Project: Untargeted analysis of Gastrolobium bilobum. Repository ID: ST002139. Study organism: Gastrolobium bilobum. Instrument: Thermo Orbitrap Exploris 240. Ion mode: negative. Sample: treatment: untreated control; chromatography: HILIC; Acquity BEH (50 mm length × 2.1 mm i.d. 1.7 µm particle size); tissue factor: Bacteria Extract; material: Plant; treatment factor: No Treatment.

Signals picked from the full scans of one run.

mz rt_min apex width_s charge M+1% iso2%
384.192 0.31 3.5e4 4 - - -
242.960 0.32 6.1e4 1 - - -
102.938 0.32 4.8e4 4 - - -
227.054 0.32 4.7e4 9 - - -
330.847 0.32 3.5e4 3 - - -
349.908 0.32 2.4e4 3 - - -
410.162 0.32 1.7e4 4 - - -
202.072 0.32 1.4e4 4 - - -
71.014 0.32 9.8e4 3 - - -
355.158 0.32 7.9e4 5 - - -
179.924 0.32 2.1e4 3 - - -
297.153 0.32 1.3e5 4 1 18 -
383.190 0.32 7.8e4 5 - - -
128.929 0.32 6.0e4 5 - - -
318.124 0.32 3.6e4 4 - - -
219.872 0.32 3.4e4 7 - - -
339.200 0.33 6.0e4 5 - - -
230.901 0.33 5.4e4 4 - - -
237.077 0.33 3.7e4 2 - - -
396.146 0.33 3.2e4 3 - - -
119.924 0.33 2.7e4 7 - - -
216.088 0.33 2.2e4 3 - - -
326.188 0.33 3.8e4 3 - - -
84.939 0.33 2.2e4 4 - - -
192.841 0.33 1.9e4 2 - - -
282.916 0.34 3.3e4 4 - - -
187.061 0.34 2.8e4 3 - - -
162.839 0.34 2.4e4 2 - - -
97.965 0.34 1.9e4 2 - - -
215.092 0.34 4.5e4 5 - - -
291.200 0.34 4.0e4 4 - - -
119.908 0.34 2.4e4 12 - - -
193.072 0.34 2.0e4 2 - - -
341.110 0.35 7.2e4 1 - - -
277.184 0.35 5.3e4 3 - - -
255.932 0.35 4.0e4 2 - - -
171.066 0.35 3.3e4 2 - - -
249.997 0.35 1.2e5 1 - - -
121.029 0.35 5.6e4 2 - - -
236.079 0.35 4.1e4 2 - - -
116.007 0.35 3.7e4 2 - - -
209.919 0.35 3.4e4 6 - - -
264.945 0.36 4.9e4 2 - - -
305.216 0.36 3.6e4 3 - - -
332.895 0.36 3.2e4 5 - - -
390.157 0.36 3.0e4 2 - - -
129.019 0.36 2.8e4 3 - - -
207.051 0.36 2.4e4 6 - - -
288.914 0.36 2.2e4 3 - - -
130.992 0.36 2.0e4 5 - - -
224.909 0.36 5.7e4 5 - - -
333.900 0.36 5.5e4 3 - - -
159.887 0.36 4.8e4 5 - - -
224.827 0.36 4.5e4 2 - - -
282.902 0.36 4.5e4 2 - - -
385.848 0.36 4.5e4 2 - - -
159.919 0.36 4.5e4 2 - - -
284.839 0.36 4.2e4 2 - - -
255.883 0.36 3.8e4 6 - - -
220.927 0.36 3.2e4 4 - - -
202.965 0.36 3.2e4 1 - - -
316.921 0.37 1.1e5 3 - - -
247.892 0.37 1.1e5 4 - - -
162.914 0.37 8.9e4 5 - - -
204.932 0.37 8.8e4 2 - - -
389.064 0.37 8.2e4 2 - - -
198.851 0.37 6.6e4 5 - - -
352.992 0.37 5.7e4 2 - - -
244.897 0.37 5.1e4 2 - - -
63.993 0.37 4.7e4 2 - - -
314.879 0.37 3.9e4 11 - - -
199.007 0.37 3.8e4 2 - - -
225.870 0.37 3.6e4 3 - - -
250.892 0.37 3.6e4 1 - - -
309.860 0.37 3.1e4 1 - - -
154.869 0.37 3.1e4 8 - - -
356.172 0.37 3.1e4 3 - - -
282.841 0.37 3.1e4 4 - - -
240.902 0.37 1.0e5 2 - - -
259.816 0.37 9.8e4 3 - - -
246.927 0.37 6.3e4 5 - - -
247.918 0.37 4.4e4 5 - - -
249.892 0.37 4.2e4 2 - - -
234.820 0.37 4.1e4 5 - - -
246.895 0.37 2.5e4 4 - - -
163.912 0.37 2.2e4 4 - - -
220.873 0.37 2.1e4 2 - - -
437.971 0.37 1.8e4 2 - - -
226.909 0.37 6.0e4 6 - - -
183.066 0.37 5.9e4 4 - - -
222.830 0.37 4.0e4 3 - - -
173.046 0.37 3.1e4 3 - - -
362.045 0.37 2.9e4 4 - - -
156.866 0.37 2.6e4 2 - - -
360.002 0.37 2.3e4 2 - - -
225.978 0.37 2.2e4 3 - - -
277.067 0.38 7.9e4 6 - - -
238.893 0.38 4.8e4 6 - - -
148.970 0.38 4.2e4 5 - - -
250.920 0.38 3.9e4 3 - - -
